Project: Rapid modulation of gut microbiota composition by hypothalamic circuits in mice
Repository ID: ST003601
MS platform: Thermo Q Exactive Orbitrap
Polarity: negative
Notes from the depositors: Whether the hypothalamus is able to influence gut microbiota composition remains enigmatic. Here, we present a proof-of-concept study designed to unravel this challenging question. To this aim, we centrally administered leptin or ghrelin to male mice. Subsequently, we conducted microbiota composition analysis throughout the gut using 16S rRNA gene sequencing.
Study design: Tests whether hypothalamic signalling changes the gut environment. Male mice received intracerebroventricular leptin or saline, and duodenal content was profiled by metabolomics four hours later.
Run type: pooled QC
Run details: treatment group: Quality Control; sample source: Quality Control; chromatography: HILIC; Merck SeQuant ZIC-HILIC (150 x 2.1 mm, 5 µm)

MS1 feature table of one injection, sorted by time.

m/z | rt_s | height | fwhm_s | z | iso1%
214.9541 | 1348 | 2.9e4 | 20 | - | -
188.8587 | 1351 | 3.5e4 | 68 | - | -
199.8876 | 1354 | 6.0e4 | 90 | - | -
162.8332 | 1354 | 5.2e4 | 103 | - | -
134.0010 | 1354 | 3.2e4 | 16 | - | -
213.9171 | 1358 | 3.5e4 | 29 | - | -
195.9066 | 1358 | 3.3e4 | 32 | - | -
138.8613 | 1358 | 3.2e4 | 58 | - | -
187.8716 | 1361 | 7.5e4 | 26 | - | -
239.9040 | 1361 | 5.7e4 | 96 | - | -
160.8363 | 1361 | 4.8e4 | 36 | - | -
154.9294 | 1361 | 4.2e4 | 29 | - | -
156.0677 | 1361 | 3.8e4 | 96 | - | -
143.0362 | 1361 | 3.5e4 | 52 | - | -
276.9236 | 1361 | 3.3e4 | 39 | - | -
90.9812 | 1364 | 4.0e5 | 36 | - | -
68.9958 | 1364 | 3.1e5 | 48 | - | -
92.0351 | 1367 | 7.8e4 | 665 | - | -
182.9975 | 1371 | 9.1e4 | 26 | - | -
177.9065 | 1371 | 6.9e4 | 77 | - | -
162.9835 | 1371 | 4.2e4 | 97 | - | -
129.0321 | 1371 | 3.1e4 | 39 | - | -
114.9911 | 1374 | 4.8e4 | 103 | - | -
187.0985 | 1374 | 4.6e4 | 68 | - | -
116.9085 | 1374 | 4.1e4 | 93 | - | -
185.0938 | 1374 | 3.9e4 | 26 | - | -
131.0726 | 1377 | 9.5e4 | 325 | - | -
170.8343 | 1377 | 5.5e4 | 23 | - | -
264.9340 | 1377 | 3.6e4 | 71 | - | -
148.9812 | 1380 | 5.4e4 | 161 | - | -
116.0729 | 1380 | 4.7e4 | 97 | - | -
266.9248 | 1380 | 3.9e4 | 35 | - | -
317.8304 | 1380 | 3.7e4 | 93 | - | -
171.9873 | 1380 | 3.6e4 | 29 | - | -
343.8940 | 1380 | 3.6e4 | 48 | - | -
173.0100 | 1380 | 3.2e4 | 51 | - | -
171.1038 | 1380 | 2.8e4 | 16 | - | -
179.9036 | 1383 | 3.9e4 | 29 | - | -
217.8780 | 1383 | 3.8e4 | 64 | - | -
91.0275 | 1387 | 3.9e5 | 58 | - | -
